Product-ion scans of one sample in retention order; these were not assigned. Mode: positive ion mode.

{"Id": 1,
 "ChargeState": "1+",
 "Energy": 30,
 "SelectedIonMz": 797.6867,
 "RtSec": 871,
 "mz": [210.1974, 210.1845, 185.0767, 184.0729, 113.1075, 97.0763],
 "i": [725, 865, 330, 2054, 281, 10000]}

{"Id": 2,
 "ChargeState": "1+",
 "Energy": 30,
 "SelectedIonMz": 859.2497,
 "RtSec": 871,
 "mz": [845.7218, 715.8708, 531.2553, 498.7805, 360.1001, 355.0546, 300.2945, 241.7505, 194.0502, 102.0023, 91.9425, 83.9186, 77.9327, 77.8906],
 "i": [8545, 9282, 10000, 8438, 7764, 7334, 7432, 9146, 7095, 7627, 8066, 7285, 7290, 7671]}

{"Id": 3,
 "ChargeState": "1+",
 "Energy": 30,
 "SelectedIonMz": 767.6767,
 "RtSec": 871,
 "mz": [701.3778, 386.3415, 384.3241, 331.2854, 307.0120, 258.7202, 250.1182, 184.0730, 168.8879, 161.9653, 139.0490, 122.8391, 111.0918, 83.0607],
 "i": [294, 626, 257, 250, 233, 227, 210, 1179, 206, 278, 204, 217, 261, 10000]}

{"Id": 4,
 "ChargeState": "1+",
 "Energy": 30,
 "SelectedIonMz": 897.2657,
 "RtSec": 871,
 "mz": [813.3022, 538.4514, 211.1716, 211.1589, 83.0607],
 "i": [214, 201, 472, 1410, 10000]}

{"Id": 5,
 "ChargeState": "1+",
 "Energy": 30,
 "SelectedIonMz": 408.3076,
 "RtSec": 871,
 "mz": [405.7137, 378.9940, 315.3020, 283.2049, 250.1773, 212.0239, 198.8885, 195.1223, 177.1111, 133.0855, 111.9957, 95.8963, 94.0266, 89.0600, 81.0188, 72.0160, 65.0838],
 "i": [1334, 1224, 1185, 1082, 2104, 8164, 1168, 4651, 1454, 5854, 1212, 1249, 1495, 10000, 4507, 1096, 1135]}

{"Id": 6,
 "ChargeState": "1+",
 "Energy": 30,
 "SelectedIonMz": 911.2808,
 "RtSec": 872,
 "mz": [787.2625, 771.3419, 768.5471, 710.2302, 700.0726, 641.2375, 578.6144, 518.3260, 494.7350, 360.3114, 352.9581, 325.1492, 293.8791, 274.9789, 205.2485, 161.9590, 137.0159, 134.1441, 126.8757, 97.0762],
 "i": [512, 472, 454, 553, 768, 452, 479, 440, 507, 488, 417, 450, 487, 475, 443, 431, 397, 414, 473, 10000]}

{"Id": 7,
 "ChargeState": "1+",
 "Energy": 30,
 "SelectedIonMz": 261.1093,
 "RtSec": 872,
 "mz": [261.1092, 183.8415, 173.0805, 155.0698, 70.9129],
 "i": [10000, 449, 580, 561, 447]}

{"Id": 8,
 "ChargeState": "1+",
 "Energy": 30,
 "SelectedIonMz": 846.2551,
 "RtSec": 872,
 "mz": [839.9614, 700.0743, 326.6773, 312.2620, 239.0954, 234.9423, 161.9710, 155.1969, 126.9050],
 "i": [5894, 10000, 5044, 5063, 6685, 4858, 4878, 4319, 4827]}

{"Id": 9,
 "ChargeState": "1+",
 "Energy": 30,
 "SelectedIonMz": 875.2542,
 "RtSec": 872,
 "mz": [863.0552, 710.4981, 698.8135, 586.0056, 553.7697, 516.2921, 427.3773, 419.9930, 418.6977, 359.0263, 356.0698, 348.3699, 339.1046, 239.0947, 199.8803, 167.0551, 149.0444, 141.9639, 91.0576, 87.8995, 73.0473, 61.9869],
 "i": [2429, 2083, 3215, 2015, 2151, 2051, 1981, 2445, 1819, 2369, 2081, 2229, 1986, 4836, 2053, 4351, 4707, 1837, 10000, 2864, 7993, 2101]}

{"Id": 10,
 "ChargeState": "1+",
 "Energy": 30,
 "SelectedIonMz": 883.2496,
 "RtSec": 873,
 "mz": [700.8718, 636.5948, 345.7755, 156.9767, 93.8824, 69.0452],
 "i": [427, 251, 253, 234, 250, 10000]}

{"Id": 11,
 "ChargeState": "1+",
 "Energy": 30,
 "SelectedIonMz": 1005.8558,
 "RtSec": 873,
 "mz": [1005.8557, 918.4996, 705.6583, 705.5888, 699.4498, 422.0465, 342.7516, 300.7086, 238.7365, 86.9684, 79.0765, 70.0526, 69.9460],
 "i": [10000, 215, 370, 7397, 409, 223, 186, 226, 184, 177, 188, 174, 177]}

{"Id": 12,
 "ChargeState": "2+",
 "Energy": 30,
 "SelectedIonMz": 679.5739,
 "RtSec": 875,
 "mz": [977.7432, 679.5708, 661.6184, 517.0682, 397.3773, 381.3834, 380.3526, 379.3670, 364.3576, 316.8654, 311.1220, 305.1347, 302.5636, 301.2913, 277.8997, 277.5905, 260.6799, 244.7283, 244.1192, 215.5588, 214.4635, 204.5639, 194.1804, 133.2495, 116.9835, 108.8699, 108.4502, 100.1122],
 "i": [308, 10000, 1048, 285, 1270, 1418, 771, 323, 496, 289, 284, 273, 431, 290, 288, 326, 265, 308, 256, 286, 1428, 285, 270, 293, 375, 286, 285, 1674]}

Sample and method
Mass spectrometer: Thermo Q Exactive HF-X Orbitrap
Sample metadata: method: reversed phase C30, polarity switching; run type: pooled QC; chromatography: Reversed phase; Thermo Accucore C30 (150 x 2.1 mm, 2.6 µm); sample source: Plasma VLDL Fraction; material: Blood (plasma)
Dataset: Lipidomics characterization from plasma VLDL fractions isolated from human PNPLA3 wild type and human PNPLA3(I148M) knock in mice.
